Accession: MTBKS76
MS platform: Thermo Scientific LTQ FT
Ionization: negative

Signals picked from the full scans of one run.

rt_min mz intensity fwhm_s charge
44.93 615.266 8.8e4 15 1
46.23 659.293 2.1e4 14 1
48.74 348.103 3.5e4 800 -
49.34 271.061 7.7e5 15 1
49.34 543.130 2.0e5 13 1
49.34 385.054 5.4e4 19 1
49.34 491.031 4.4e4 19 1
49.34 620.171 4.2e4 19 1
49.34 763.099 2.9e4 13 1
49.34 815.199 2.1e4 11 1
49.37 339.049 5.5e4 19 1
49.37 559.018 2.4e4 19 1
50.16 220.959 2.5e4 969 -
50.51 271.061 7.8e4 18 1
54.13 660.400 2.3e4 1949 -
56.68 267.071 3.0e4 6 -
56.75 581.145 5.1e4 14 1
56.75 884.250 4.5e4 16 1
56.77 267.066 3.2e6 19 1
56.77 535.139 2.7e6 14 1
56.77 252.043 2.6e5 20 1
56.77 755.109 1.5e5 16 1
56.77 803.213 1.5e5 11 1
56.77 649.133 1.2e5 16 1
56.77 571.117 5.4e4 16 1
56.77 603.127 4.5e4 16 1
56.77 597.062 3.9e4 17 1
56.77 223.040 2.6e4 20 -
56.80 487.036 2.0e5 19 1
56.80 335.054 1.7e5 19 1
56.80 313.072 1.4e5 20 1
56.80 616.176 7.1e4 22 1
56.80 303.043 3.6e4 17 1
56.80 491.030 2.4e4 17 -
57.35 1145.695 5.4e4 822 1
58.97 876.334 2.4e4 773 1
59.01 218.962 3.6e4 516 -
59.50 659.396 6.1e4 1993 -
60.49 619.423 2.0e4 346 -
60.93 875.329 6.6e4 2073 -
62.92 681.300 1.2e5 13 1
63.60 474.264 4.0e4 12 1
64.48 474.264 2.0e4 15 1
64.56 430.975 2.6e4 15 1
65.06 815.503 2.5e4 441 -
65.27 595.292 2.0e4 15 1
66.88 476.279 1.6e5 15 1
66.88 544.267 2.4e4 15 1
67.24 220.959 2.3e4 338 -
67.79 480.972 2.5e4 15 1
67.83 562.317 3.3e4 20 1
67.93 476.279 8.1e4 15 1
68.30 375.295 2.8e4 553 -
68.48 827.568 3.1e4 590 -
68.60 265.148 2.5e4 15 1
68.67 826.564 6.6e4 587 -
69.03 540.333 3.1e4 48 1
69.43 714.512 3.9e4 661 -
69.61 660.428 3.9e4 29 1
69.84 739.515 4.4e4 582 1
70.22 738.512 9.9e4 582 -
70.22 662.480 2.9e4 617 1
70.75 530.969 2.7e4 15 1
71.19 758.545 1.8e5 96 1
71.22 712.540 7.7e4 102 1
71.25 961.617 4.9e4 192 -
71.25 932.512 2.7e4 96 1
71.56 452.280 4.1e4 21 1
71.56 220.959 2.1e4 23 -
71.85 962.621 2.7e4 190 -
71.95 220.959 2.2e4 22 -
72.59 709.369 8.6e4 14 1
73.86 770.465 3.8e4 28 1
74.37 760.482 4.2e4 73 -
75.41 658.412 3.0e4 45 -
75.65 751.379 1.1e5 14 1
75.65 925.346 2.7e4 12 1
75.88 688.496 2.9e4 546 -
76.21 687.581 7.1e4 125 1
76.21 218.962 4.4e4 557 1
76.21 861.548 4.0e4 60 1
76.45 336.859 6.2e5 6 -
76.45 190.929 8.3e4 6 -
76.45 408.789 3.6e4 6 -
76.48 510.824 6.5e4 10 1
76.48 656.755 2.9e4 5 1
76.51 364.893 4.2e4 12 -
76.51 366.890 2.4e4 10 -
76.54 585.345 2.0e4 13 1
76.99 318.858 5.3e4 13 1
76.99 462.912 4.8e4 8 1
76.99 316.861 4.7e4 13 1
76.99 460.915 3.6e4 8 1
76.99 629.995 3.4e4 13 -
76.99 207.060 2.7e4 8 -
77.02 500.854 1.3e5 22 1
77.02 833.362 9.1e4 13 -
77.02 1049.294 8.0e4 11 -
77.02 668.254 6.6e4 15 1
77.02 1041.644 6.5e4 16 1
77.02 710.265 4.6e4 20 -
77.02 444.846 4.3e4 13 1
77.02 728.275 4.1e4 13 1
77.02 659.397 3.9e4 15 1
77.02 160.957 3.8e4 10 -
77.02 1099.687 3.3e4 13 1
77.02 386.840 3.2e4 13 1
77.02 218.962 3.1e4 13 1
77.02 258.855 3.0e4 13 -
77.02 442.849 2.9e4 13 1
77.02 260.852 2.7e4 13 -
77.02 162.954 2.3e4 12 -
77.02 384.843 2.1e4 13 -
77.08 502.852 2.3e5 22 1
77.35 585.344 1.2e6 10 -
77.35 647.266 5.4e5 10 -
77.35 218.962 1.4e5 9 1
77.35 659.397 9.0e4 7 1
77.35 348.103 7.3e4 10 -
77.35 833.362 6.5e4 10 1
77.35 1049.296 5.1e4 10 1
77.35 728.275 5.0e4 10 1
77.35 1099.686 4.1e4 7 1
77.35 462.912 3.8e4 10 1
77.35 590.055 3.6e4 7 -
77.35 460.914 3.5e4 7 -
77.35 160.957 3.5e4 7 -
77.35 207.060 3.0e4 7 -
77.35 592.051 2.5e4 7 -
77.35 162.954 2.3e4 10 -
77.44 861.548 2.1e4 19 1
77.65 1049.574 1.3e5 30 1
77.65 738.513 3.0e4 123 -
77.68 981.582 7.7e5 26 1
77.68 687.581 1.5e5 37 1
77.68 758.546 1.4e5 33 1
77.68 712.540 1.0e5 37 1
77.68 935.580 7.4e4 28 1
77.68 971.557 3.5e4 30 1
77.68 714.513 2.3e4 160 1
77.71 533.391 2.4e4 158 1
77.75 519.338 3.1e4 33 1
77.81 585.345 2.0e5 12 1
77.84 826.538 2.0e4 33 -
77.98 1155.554 3.4e4 18 1
78.06 218.962 6.1e4 25 1
78.29 959.602 7.0e4 51 1
78.29 621.440 2.2e4 69 1
78.78 218.962 5.4e4 100 -
78.78 862.552 3.8e4 126 -
78.78 864.550 2.7e4 124 1
78.78 875.333 2.6e4 132 1
78.87 677.554 2.2e4 93 1
78.91 688.496 3.4e4 160 -
79.21 861.549 6.3e4 126 -
79.21 863.548 4.9e4 126 -
79.53 993.500 5.8e4 48 1
79.53 809.504 2.6e4 51 1
79.57 819.530 3.4e5 43 1
79.57 887.522 5.3e4 48 1
80.11 585.344 3.7e4 22 1
80.14 685.269 2.0e4 17 1
80.23 647.266 4.2e4 17 1
80.52 590.056 3.6e4 35 1
80.52 728.276 2.1e4 79 1
80.55 1178.437 4.0e4 80 1
80.55 719.196 3.1e4 33 1
80.55 1051.294 2.7e4 76 -
80.59 462.912 2.7e4 50 1
80.59 207.060 2.3e4 47 1
80.59 460.915 2.1e4 50 1
81.06 502.852 2.8e4 66 1
82.60 502.852 4.8e4 30 1
82.60 500.854 2.7e4 30 1
